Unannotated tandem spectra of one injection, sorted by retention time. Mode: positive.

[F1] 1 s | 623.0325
269.9363: 44, 289.9430: 64, 290.9273: 41, 291.9391: 48, 329.9590: 43,
331.9531: 109, 351.9587: 86, 353.9550: 51, 393.9699: 210, 395.9668: 47,
413.9773: 150, 415.9710: 134, 455.9873: 194, 457.9825: 58, 475.9928: 234,
477.9893: 372, 478.9900: 51, 540.0061: 1000, 541.0087: 114, 558.0171: 321,
559.0189: 44, 623.0319: 986

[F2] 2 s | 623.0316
269.9364: 39, 287.9479: 43, 289.9431: 61, 290.9264: 47, 291.9407: 45,
331.9521: 99, 351.9602: 72, 353.9566: 45, 393.9696: 210, 395.9678: 43,
413.9755: 137, 415.9720: 126, 455.9863: 198, 457.9832: 56, 475.9922: 205,
477.9892: 398, 540.0052: 973, 541.0093: 117, 558.0168: 325, 623.0319: 1000

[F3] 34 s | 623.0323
269.9380: 37, 287.9468: 45, 289.9431: 50, 290.9265: 41, 331.9531: 103,
333.9513: 36, 351.9594: 84, 353.9549: 54, 393.9711: 212, 395.9638: 46,
413.9770: 128, 415.9726: 125, 455.9878: 182, 457.9832: 58, 475.9933: 199,
477.9892: 382, 478.9849: 50, 540.0056: 1000, 541.0101: 125, 558.0159: 327,
559.0211: 42, 623.0310: 977

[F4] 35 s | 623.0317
289.9435: 50, 290.9284: 53, 291.9387: 48, 331.9540: 133, 333.9488: 49,
351.9586: 77, 353.9579: 44, 373.9620: 50, 393.9707: 211, 395.9668: 47,
413.9790: 150, 415.9718: 140, 455.9874: 214, 457.9851: 67, 475.9938: 242,
477.9904: 388, 478.9879: 50, 540.0064: 1000, 541.0069: 133, 558.0157: 324,
559.0199: 45, 623.0323: 961

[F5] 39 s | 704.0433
574.1506: 53, 602.0241: 103, 622.0285: 61, 644.0084: 1000, 645.0126: 223,
646.0114: 54, 677.9622: 54

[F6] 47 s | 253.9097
110.0731: 1000, 111.0755: 37, 112.0863: 126, 129.1032: 208, 156.0768: 688,
157.0781: 56, 162.1049: 54, 166.0624: 44, 176.1199: 238, 183.1499: 224,
188.1187: 42, 194.1337: 41, 195.1105: 66, 209.1396: 48, 221.1380: 127,
231.1241: 369, 232.1271: 65, 235.1158: 62, 236.1243: 42, 238.1637: 41,
249.1336: 154, 250.1367: 41

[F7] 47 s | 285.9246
110.0731: 1000, 111.0773: 78, 112.0883: 71, 129.1019: 88, 152.0716: 85,
156.0772: 591, 162.1040: 120, 166.0605: 104, 169.0979: 115, 176.1178: 99,
185.1031: 101, 207.1250: 247, 211.1200: 742, 212.1219: 71, 217.1069: 100,
228.1454: 286, 231.1239: 387, 235.1193: 712, 236.1215: 89, 249.0991: 69,
249.1436: 72, 253.1283: 210

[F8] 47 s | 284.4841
110.0732: 1000, 111.0752: 73, 112.0890: 79, 129.1037: 92, 156.0775: 652,
162.1046: 91, 166.0624: 112, 169.1024: 73, 176.1204: 66, 185.1056: 103,
207.1242: 285, 211.1197: 863, 212.1247: 80, 217.1101: 104, 228.1463: 397,
231.1243: 295, 232.1259: 68, 235.1199: 646, 236.1245: 96, 249.0988: 63,
249.1409: 57, 253.1297: 264

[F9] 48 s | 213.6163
95.0628: 47, 110.0734: 1000, 111.0746: 56, 112.0891: 55, 115.0901: 29,
129.1047: 27, 138.0666: 32, 143.0815: 25, 152.0719: 69, 156.0782: 362,
157.0806: 39, 162.1036: 152, 166.0635: 28, 169.0970: 48, 174.1037: 36,
185.1045: 74, 189.1135: 25, 190.0957: 24, 191.1276: 25, 194.0931: 36,
207.1238: 121, 211.1190: 269

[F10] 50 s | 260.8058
95.0632: 48, 110.0732: 1000, 111.0743: 69, 112.0874: 100, 129.1027: 144,
139.0987: 77, 140.0839: 48, 156.0779: 527, 157.0812: 66, 162.1028: 175,
166.0633: 141, 175.1198: 73, 190.1007: 42, 204.1332: 44, 207.1243: 285,
209.0928: 55, 217.1088: 104, 232.1206: 55, 235.1191: 532, 236.1205: 85,
249.1436: 100, 253.1299: 125

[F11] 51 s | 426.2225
110.0732: 681, 156.0775: 1000, 157.0809: 111, 166.0610: 155, 167.0911: 78,
191.0746: 127, 191.1283: 76, 207.1239: 358, 208.1243: 70, 211.1187: 382,
217.1057: 69, 228.1456: 502, 235.1182: 954, 236.1227: 125, 253.1285: 979,
254.1298: 119, 286.1627: 145, 337.2048: 83, 348.1751: 160, 354.1667: 100,
365.2032: 279, 426.2223: 118

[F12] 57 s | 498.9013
110.0719: 60, 129.1020: 66, 136.0477: 58, 158.9647: 1000, 177.0580: 86,
191.0753: 350, 192.0808: 74, 197.1076: 57, 200.0413: 106, 219.0805: 98,
226.9518: 760, 284.1213: 55, 297.0902: 64, 345.1514: 87, 351.1847: 60,
361.1842: 56, 363.1595: 61, 365.1046: 66, 430.2036: 377, 431.2074: 99,
432.2537: 55, 497.2629: 65

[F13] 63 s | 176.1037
96.0464: 37, 98.0612: 25, 110.0724: 120, 113.0724: 1000, 114.0565: 145,
114.0750: 104, 115.0630: 27, 115.0833: 25, 116.0737: 63, 159.0772: 150

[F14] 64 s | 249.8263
110.0733: 465, 112.0894: 187, 115.0875: 124, 129.1030: 94, 156.0784: 79,
157.1087: 85, 162.1029: 78, 167.1181: 72, 176.1180: 193, 183.1495: 72,
194.1285: 96, 195.1130: 132, 205.1092: 100, 214.1306: 81, 221.1392: 92,
226.1552: 101, 229.1540: 152, 230.1600: 74, 231.1240: 1000, 232.1270: 154,
237.1357: 78, 238.1665: 117

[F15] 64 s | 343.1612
102.0557: 113, 113.0727: 123, 115.0880: 105, 118.0878: 156, 127.0884: 1000,
129.1038: 516, 141.1033: 168, 143.0831: 137, 145.0610: 121, 155.0824: 372,
156.0772: 101, 159.0777: 636, 169.0975: 193, 171.0779: 81, 175.1193: 134,
176.1029: 132, 186.1252: 250, 189.0877: 603, 209.0927: 81, 228.1455: 251,
274.1854: 173, 286.1398: 131

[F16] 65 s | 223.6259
98.0623: 83, 99.0583: 192, 101.0740: 93, 104.0540: 490, 110.0730: 146,
116.0733: 124, 127.0870: 274, 129.1035: 560, 130.0875: 845, 141.1036: 345,
147.1139: 1000, 148.1179: 107, 151.0874: 235, 155.0824: 103, 157.1097: 91,
158.0940: 86, 169.0984: 134, 174.1361: 82, 175.0904: 225, 175.1181: 248,
181.1351: 93, 209.1295: 196

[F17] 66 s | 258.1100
98.9882: 119, 104.1089: 465, 105.1129: 75, 110.0720: 49, 125.0009: 783,
129.1049: 97, 130.1026: 26, 136.0773: 24, 139.0869: 29, 143.0123: 23,
156.0776: 23, 166.0635: 56, 184.0734: 1000, 185.0774: 63, 258.1093: 87

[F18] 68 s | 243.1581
110.0725: 81, 127.0883: 92, 129.1038: 396, 130.0876: 520, 131.1195: 166,
147.1138: 757, 148.1160: 75, 152.1058: 69, 166.0875: 163, 180.1137: 820,
181.0979: 911, 182.1007: 148, 187.1080: 123, 207.1098: 61, 208.1078: 1000,
209.0932: 417, 213.1237: 60, 225.1277: 87, 226.1208: 242, 226.1557: 170,
227.1115: 75, 227.1409: 63

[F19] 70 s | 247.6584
110.0732: 828, 111.0771: 50, 112.0891: 132, 115.0873: 70, 116.0734: 52,
129.1033: 109, 130.0516: 87, 148.0629: 182, 156.0766: 93, 162.1022: 62,
166.0625: 166, 176.1176: 233, 183.1497: 117, 194.1286: 58, 195.1139: 85,
209.1390: 63, 221.1410: 163, 229.1549: 279, 231.1241: 1000, 232.1259: 129,
235.1192: 246, 238.1655: 55

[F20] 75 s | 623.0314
235.0928: 52, 256.0917: 46, 289.9400: 47, 331.9523: 101, 332.1118: 48,
333.9517: 42, 350.1199: 46, 351.9604: 79, 353.9521: 44, 393.9696: 208,
413.9754: 135, 415.9703: 130, 455.9864: 168, 457.9837: 51, 475.9924: 222,
477.9870: 303, 478.9876: 42, 540.0051: 816, 541.0064: 94, 558.0159: 293,
559.0194: 42, 623.0314: 1000

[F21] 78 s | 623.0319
274.9321: 41, 289.9440: 60, 291.9406: 50, 329.9567: 36, 331.9540: 84,
351.9589: 88, 353.9563: 38, 373.9617: 43, 393.9697: 191, 395.9657: 40,
413.9750: 126, 415.9708: 120, 455.9872: 211, 457.9811: 64, 475.9923: 211,
477.9894: 371, 478.9899: 45, 540.0056: 947, 541.0073: 107, 558.0164: 360,
559.0170: 44, 623.0309: 1000

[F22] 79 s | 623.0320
287.9484: 45, 289.9418: 56, 291.9403: 37, 331.9528: 113, 333.9500: 38,
351.9617: 73, 352.9474: 40, 353.9551: 52, 393.9706: 200, 395.9691: 50,
413.9756: 148, 415.9730: 119, 455.9875: 177, 457.9845: 56, 475.9953: 218,
477.9899: 364, 478.9893: 45, 540.0064: 949, 541.0074: 103, 558.0161: 275,
559.0190: 39, 623.0319: 1000

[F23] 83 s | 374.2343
110.0742: 204, 129.1018: 185, 133.0621: 122, 157.1039: 171, 181.0605: 218,
183.1481: 210, 199.0730: 210, 201.1209: 158, 209.0569: 442, 217.0831: 512,
226.0790: 176, 226.1520: 125, 227.0679: 444, 229.1549: 1000, 230.1633: 150,
231.1241: 410, 237.1365: 140, 244.0935: 187, 254.1613: 329, 262.1061: 112,
271.1865: 376, 365.2288: 110

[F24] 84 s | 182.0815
95.0515: 430, 96.0526: 57, 97.9713: 55, 98.9591: 38, 103.0602: 33,
107.0511: 309, 110.0698: 61, 113.9666: 40, 118.0697: 55, 119.0510: 994,
119.0765: 66, 120.0513: 44, 121.0656: 53, 123.0450: 577, 124.0517: 190,
125.0479: 36, 131.9725: 96, 136.0507: 145, 136.0763: 1000, 137.0794: 162,
147.0465: 183, 165.0586: 52

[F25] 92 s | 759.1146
121.0661: 346, 122.0708: 28, 138.0920: 76, 540.0004: 25, 621.9095: 21,
622.0293: 1000, 623.0352: 139

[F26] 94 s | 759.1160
121.0662: 379, 138.0914: 112, 558.0071: 27, 622.0284: 1000, 623.0344: 110

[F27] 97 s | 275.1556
119.0506: 184, 129.1038: 325, 136.0770: 866, 137.0802: 82, 143.1182: 65,
147.0450: 60, 187.1081: 1000, 188.1110: 98, 200.1392: 47, 209.1276: 21

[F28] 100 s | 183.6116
110.0734: 1000, 111.0748: 61, 116.0721: 40, 119.0507: 68, 123.0457: 48,
136.0773: 106, 137.0815: 21, 156.0777: 65, 162.1031: 24, 166.0610: 23,
178.1350: 29

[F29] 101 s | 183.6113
110.0730: 1000, 111.0765: 76, 116.0720: 47, 119.0506: 33, 123.0452: 23,
136.0773: 52, 156.0785: 67, 166.0619: 21

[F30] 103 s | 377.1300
102.0582: 445, 116.0342: 58, 120.0827: 56, 129.1040: 65, 130.0516: 69,
133.0618: 267, 136.0414: 56, 144.0663: 78, 171.0766: 122, 175.1193: 55,
181.0616: 136, 182.0455: 431, 183.1151: 54, 199.0720: 260, 200.0555: 60,
209.0574: 102, 217.0818: 1000, 218.0863: 61, 227.0667: 134, 228.0495: 85,
244.0930: 123, 245.0772: 176

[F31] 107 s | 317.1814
101.0728: 46, 102.0566: 45, 107.0523: 60, 110.0710: 42, 127.0873: 43,
129.1019: 71, 130.0512: 803, 131.0553: 69, 134.0600: 45, 136.0762: 138,
143.1194: 515, 144.1224: 60, 147.0782: 339, 159.0773: 74, 171.1487: 68,
188.1079: 51, 215.1156: 85, 216.1023: 144, 233.1281: 504, 260.1639: 63,
261.1237: 1000, 303.1424: 68

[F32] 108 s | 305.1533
104.0567: 28, 110.0729: 26, 115.0892: 31, 129.1038: 50, 136.0769: 231,
137.0772: 38, 138.0683: 46, 155.1196: 64, 173.1283: 105, 185.0935: 123,
201.1259: 74, 202.1192: 34, 203.1051: 97, 207.0777: 39, 209.1050: 159,
214.1301: 30, 227.1139: 1000, 228.1151: 94, 229.1193: 25, 244.1400: 799,
245.1440: 89, 275.1525: 35

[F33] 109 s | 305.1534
112.0888: 43, 115.0881: 30, 129.1043: 38, 136.0773: 220, 137.0807: 21,
138.0671: 26, 155.1184: 42, 173.1290: 150, 185.0968: 105, 197.1048: 21,
201.1227: 38, 202.1195: 44, 203.1046: 105, 207.0795: 27, 209.1033: 135,
226.1261: 23, 227.1141: 1000, 228.1158: 110, 244.1399: 662, 245.1422: 92,
275.1490: 33

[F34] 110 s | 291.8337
120.0817: 152, 129.1031: 683, 130.0873: 244, 141.1039: 159, 147.1144: 297,
161.0712: 152, 175.1183: 122, 181.0974: 185, 201.0862: 165, 212.1293: 212,
226.1568: 228, 229.1326: 119, 230.1377: 708, 231.0980: 219, 237.1629: 121,
240.1343: 245, 244.1647: 1000, 249.1600: 176, 258.1358: 463, 276.1443: 488,
286.1382: 120, 290.1455: 129

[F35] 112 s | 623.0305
269.9369: 42, 287.9488: 36, 289.9440: 62, 331.9535: 105, 351.9591: 80,
353.9567: 38, 373.9645: 38, 393.9691: 198, 395.9661: 46, 413.9752: 114,
415.9723: 126, 455.9879: 202, 457.9826: 72, 475.9936: 205, 477.9883: 411,
478.9873: 38, 540.0057: 1000, 541.0064: 125, 558.0156: 298, 623.0312: 999

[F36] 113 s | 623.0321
289.9429: 40, 331.9530: 100, 351.9593: 67, 353.9524: 39, 373.9612: 42,
393.9690: 182, 413.9767: 148, 415.9717: 150, 455.9874: 186, 457.9820: 60,
475.9930: 206, 477.9880: 350, 478.9883: 38, 540.0057: 935, 541.0057: 108,
558.0169: 308, 559.0159: 42, 623.0327: 1000

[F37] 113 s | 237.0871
118.0668: 38, 128.0502: 111, 129.1039: 22, 136.0747: 55, 146.0609: 1000,
147.0642: 120

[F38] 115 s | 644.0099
127.0881: 111, 159.0779: 165, 171.0771: 148, 175.1209: 434, 188.1043: 191,
226.1247: 132, 244.1294: 188, 244.1627: 132, 258.1077: 110, 286.1531: 162,
299.1387: 246, 326.1507: 156, 373.1439: 109, 390.1594: 307, 439.1898: 125,
456.2193: 1000, 457.2194: 173, 470.1857: 208, 473.2441: 167, 487.2148: 672,
488.2232: 141, 544.2402: 133

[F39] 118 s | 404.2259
110.0722: 214, 129.1039: 68, 130.0513: 153, 147.0777: 344, 155.0911: 71,
157.0978: 57, 175.1201: 85, 186.0872: 81, 227.1018: 237, 231.1219: 297,
244.1284: 1000, 245.1329: 150, 248.1164: 60, 249.1315: 59, 266.1247: 167,
266.1591: 271, 276.1412: 83, 299.1750: 97, 323.1489: 84, 351.1389: 121,
377.1988: 96, 394.2183: 58

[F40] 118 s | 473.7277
129.1019: 411, 143.0830: 140, 143.1194: 1000, 144.1225: 166, 159.0781: 145,
171.0764: 167, 177.0873: 500, 186.1252: 296, 187.1081: 396, 188.1065: 105,
203.1036: 100, 209.0944: 117, 215.1015: 226, 226.1185: 109, 244.0914: 206,
245.1127: 180, 288.1577: 127, 299.1712: 406, 301.1484: 108, 388.6706: 212,
414.1992: 263, 471.2172: 129

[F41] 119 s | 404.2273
110.0736: 152, 129.1025: 98, 130.0517: 189, 147.0773: 329, 167.0832: 55,
175.1236: 58, 181.1326: 91, 186.0887: 138, 203.1135: 54, 227.1037: 290,
231.1242: 268, 244.1288: 1000, 245.1316: 144, 249.1367: 93, 266.1225: 98,
266.1593: 173, 294.1207: 57, 299.1707: 63, 323.1463: 105, 334.2251: 64,
351.1411: 96, 363.2162: 69

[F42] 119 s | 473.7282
102.0576: 92, 129.1022: 410, 143.0839: 145, 143.1193: 1000, 144.1225: 83,
157.1021: 81, 159.0784: 139, 171.0787: 129, 171.1118: 176, 175.1198: 88,
177.0878: 304, 186.1233: 304, 187.1077: 279, 188.1033: 99, 203.0976: 84,
215.1046: 107, 244.0954: 120, 244.1288: 123, 299.1721: 400, 302.1023: 99,
388.6754: 203, 414.1987: 195

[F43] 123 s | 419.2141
127.0862: 107, 129.1034: 121, 155.0807: 206, 156.0786: 72, 171.0747: 125,
172.1089: 83, 186.0902: 75, 187.1075: 1000, 188.1151: 88, 197.1033: 390,
203.1065: 120, 214.1308: 207, 217.0827: 103, 228.1342: 132, 244.1312: 121,
258.1564: 115, 263.1049: 80, 327.1745: 82, 356.2019: 97, 357.1771: 103,
384.1960: 554, 398.2043: 136

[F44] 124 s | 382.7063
110.0731: 207, 112.0865: 155, 127.0877: 117, 129.1032: 228, 130.0506: 112,
136.0765: 126, 155.0834: 258, 156.0781: 234, 169.1345: 127, 171.0769: 152,
175.1238: 119, 185.1032: 238, 187.1079: 1000, 195.1134: 120, 225.0959: 143,
231.1240: 126, 237.1391: 130, 244.1292: 140, 254.1632: 323, 283.1896: 157,
311.1819: 343, 339.1757: 144

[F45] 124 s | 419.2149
110.0731: 76, 127.0864: 162, 129.1019: 93, 155.0809: 159, 171.0746: 97,
175.1167: 72, 183.1134: 69, 187.1074: 1000, 188.1101: 92, 197.1046: 324,
203.1064: 67, 214.1291: 224, 217.0816: 77, 228.1353: 157, 241.1284: 101,
244.1291: 117, 268.1337: 131, 320.1219: 81, 327.1736: 94, 356.2092: 82,
357.1783: 154, 384.1995: 462

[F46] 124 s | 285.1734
110.0739: 397, 112.0905: 138, 115.0884: 268, 129.1037: 166, 136.0772: 171,
156.0790: 190, 157.1088: 147, 175.1105: 333, 181.0977: 550, 183.1501: 862,
185.1005: 260, 185.1655: 515, 197.1059: 162, 201.1045: 158, 203.1040: 696,
211.1441: 286, 229.1006: 1000, 253.1648: 961, 254.1648: 261, 270.1929: 208,
271.1210: 175, 272.1704: 162

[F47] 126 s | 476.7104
129.1043: 358, 143.1198: 378, 144.1219: 114, 155.0861: 155, 157.1345: 1000,
158.1359: 130, 171.0781: 115, 185.1296: 360, 187.1081: 307, 196.1091: 206,
226.1222: 134, 231.0966: 133, 244.0948: 209, 264.0969: 290, 299.1729: 208,
327.1646: 155, 337.1497: 117, 355.1614: 164, 390.1935: 183, 455.2324: 115,
459.2232: 173, 474.3017: 120

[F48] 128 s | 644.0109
129.1047: 283, 155.0826: 310, 171.0769: 266, 175.1184: 321, 187.1089: 180,
203.1026: 218, 231.1156: 170, 244.1291: 258, 244.1667: 239, 268.1258: 158,
284.1186: 175, 373.1692: 192, 414.2022: 225, 457.2077: 467, 474.2286: 196,
486.2193: 762, 487.2202: 281, 488.2042: 328, 543.2402: 145, 544.2413: 132,
642.3000: 133, 644.0187: 1000

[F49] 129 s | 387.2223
101.0726: 39, 102.0581: 57, 110.0727: 41, 112.0846: 29, 128.1078: 52,
129.1042: 54, 130.0518: 38, 148.0612: 79, 155.0842: 39, 155.1195: 39,
173.0953: 30, 173.1284: 418, 174.1318: 23, 187.1085: 1000, 188.1086: 66,
195.0783: 29, 201.1246: 34, 213.0841: 34, 215.1370: 111, 241.0815: 65,
243.1355: 36, 259.0925: 129

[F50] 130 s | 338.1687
102.0576: 206, 112.0885: 105, 129.1037: 79, 130.0508: 286, 136.0764: 55,
148.0614: 232, 155.0821: 66, 157.1092: 123, 199.1072: 130, 227.1030: 180,
241.0819: 219, 241.1299: 443, 242.0879: 54, 242.1314: 67, 244.1673: 58,
258.1565: 438, 259.0938: 103, 259.1558: 69, 269.1232: 187, 285.1661: 55,
286.1512: 1000, 287.1544: 153

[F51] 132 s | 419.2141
110.0732: 84, 127.0897: 96, 129.1042: 143, 155.0818: 83, 171.0773: 118,
175.1210: 52, 187.1079: 1000, 188.1118: 102, 197.1046: 311, 214.1309: 223,
228.1322: 105, 231.0961: 82, 237.1318: 64, 240.1350: 70, 241.1320: 72,
244.1294: 95, 247.1074: 65, 268.1320: 114, 356.2061: 65, 357.1747: 103,
384.1991: 467, 385.2011: 73

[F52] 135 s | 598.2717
141.0669: 292, 147.0769: 253, 159.0771: 603, 171.0788: 192, 187.0700: 360,
227.1030: 166, 240.1338: 356, 244.1287: 1000, 245.0811: 209, 262.1071: 228,
301.1457: 211, 321.1927: 289, 329.1480: 149, 339.2027: 205, 414.1967: 432,
415.1947: 189, 430.2351: 187, 446.1895: 161, 453.2446: 234, 511.2507: 349,
515.2147: 411, 598.2684: 379

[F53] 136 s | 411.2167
110.0726: 103, 127.0891: 170, 129.1042: 207, 136.0783: 73, 155.0836: 210,
171.0746: 104, 185.1283: 88, 187.1066: 1000, 211.1124: 74, 217.0786: 64,
219.1352: 140, 228.1349: 80, 237.1396: 66, 244.1279: 127, 283.1920: 76,
306.1662: 68, 311.1798: 155, 323.1795: 78, 338.1706: 78, 340.2082: 82,
368.2040: 282, 409.2126: 99

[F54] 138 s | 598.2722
129.1043: 218, 147.0777: 139, 159.0767: 520, 187.0714: 381, 214.1200: 176,
227.1059: 149, 240.1306: 474, 244.0943: 153, 244.1281: 1000, 245.0770: 170,
262.1012: 283, 321.1920: 246, 339.2007: 348, 361.1726: 141, 414.1931: 179,
430.2255: 237, 436.2199: 213, 453.2444: 197, 454.2253: 146, 511.2474: 181,
515.2246: 215, 598.2748: 243

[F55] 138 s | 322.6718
112.0885: 78, 115.0880: 74, 116.0732: 158, 141.0686: 91, 143.0826: 284,
143.1191: 1000, 144.1220: 89, 158.0928: 279, 159.0773: 179, 171.0770: 415,
172.0747: 74, 173.1285: 107, 175.1194: 846, 176.1211: 76, 187.0710: 252,
226.1184: 75, 227.1035: 93, 269.1266: 145, 286.1487: 64, 287.1334: 97,
300.1194: 156, 304.1630: 148

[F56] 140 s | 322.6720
112.0887: 75, 115.0876: 81, 116.0716: 211, 143.0833: 339, 143.1188: 1000,
144.1216: 101, 158.0934: 354, 159.0774: 227, 171.0775: 302, 171.1115: 50,
175.1192: 855, 176.1219: 50, 187.0722: 195, 226.1175: 66, 227.1000: 69,
252.0962: 63, 269.1250: 136, 272.1221: 88, 287.1357: 104, 300.1182: 166,
304.1584: 149, 317.1466: 61

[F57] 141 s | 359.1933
110.0739: 73, 116.0721: 30, 129.1030: 78, 136.0772: 70, 143.1198: 153,
144.1218: 25, 147.1137: 27, 157.1006: 28, 171.0803: 32, 175.1205: 46,
183.1493: 435, 184.1518: 67, 186.0894: 24, 189.0876: 1000, 190.0921: 76,
191.0926: 25, 211.1462: 29, 213.0863: 49, 215.1409: 47, 235.1175: 29,
243.1328: 37, 261.1422: 79

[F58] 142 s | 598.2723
141.0661: 121, 145.0988: 101, 147.0792: 121, 159.0781: 315, 171.0785: 216,
187.0724: 210, 227.1029: 127, 240.1364: 163, 244.1305: 1000, 245.0680: 73,
245.1354: 103, 262.1043: 140, 301.1573: 85, 312.1257: 80, 339.2016: 149,
414.1990: 400, 430.2306: 213, 511.2507: 243, 512.2599: 78, 515.2278: 158,
516.2211: 96, 598.2650: 160

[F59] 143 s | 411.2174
127.0892: 124, 129.1041: 43, 143.0824: 74, 155.0822: 143, 171.0779: 65,
187.1078: 1000, 188.1130: 82, 219.1360: 62, 228.1333: 96, 233.1331: 126,
244.1268: 74, 249.1304: 39, 268.1227: 52, 283.1835: 59, 285.1543: 45,
294.1550: 96, 311.1801: 136, 357.1765: 59, 363.1748: 38, 368.2037: 270,
369.2057: 50, 380.1970: 38

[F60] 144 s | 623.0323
269.9370: 42, 289.9429: 79, 290.9284: 48, 291.9369: 63, 309.9509: 38,
331.9543: 113, 351.9619: 88, 391.9742: 37, 393.9704: 220, 395.9672: 54,
413.9779: 146, 415.9724: 153, 455.9879: 200, 457.9869: 58, 475.9915: 216,
477.9899: 373, 478.9863: 47, 540.0071: 1000, 541.0120: 93, 558.0179: 327,
559.0209: 42, 623.0329: 973

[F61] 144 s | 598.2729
141.0676: 200, 147.0789: 185, 158.0880: 78, 159.0784: 314, 171.0766: 155,
187.0718: 376, 240.1362: 93, 244.1290: 1000, 245.1337: 117, 268.1291: 91,
321.1891: 117, 329.1547: 66, 414.1962: 262, 430.2315: 69, 431.2268: 70,
436.2240: 76, 487.2304: 92, 497.2094: 78, 511.2566: 247, 512.2498: 101,
515.2211: 347, 516.2205: 114

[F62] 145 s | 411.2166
127.0889: 113, 129.1007: 44, 136.0801: 36, 155.0824: 119, 171.0778: 64,
187.1080: 1000, 188.1104: 71, 219.1362: 87, 228.1344: 124, 233.1313: 80,
244.1294: 64, 268.1297: 69, 283.1865: 36, 294.1559: 67, 311.1811: 169,
312.1859: 41, 323.1813: 52, 327.1350: 38, 340.2053: 58, 357.1795: 44,
368.2045: 246, 380.2059: 41

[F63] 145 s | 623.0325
287.9463: 44, 289.9425: 58, 291.9388: 37, 329.9615: 41, 331.9548: 90,
351.9612: 76, 353.9537: 40, 373.9616: 47, 393.9696: 220, 395.9665: 45,
413.9771: 140, 415.9715: 159, 455.9867: 166, 457.9822: 57, 475.9915: 180,
477.9904: 357, 540.0065: 891, 541.0112: 118, 558.0164: 333, 623.0330: 1000

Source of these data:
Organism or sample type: Cutibacterium acnes
MS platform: maXis
Treatment: monoculture
Strain: KPA171202
Setting: anaerobic culture
Method: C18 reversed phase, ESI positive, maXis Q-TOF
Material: culture supernatant XAD16 extract
Medium: BHI liquid medium
Project: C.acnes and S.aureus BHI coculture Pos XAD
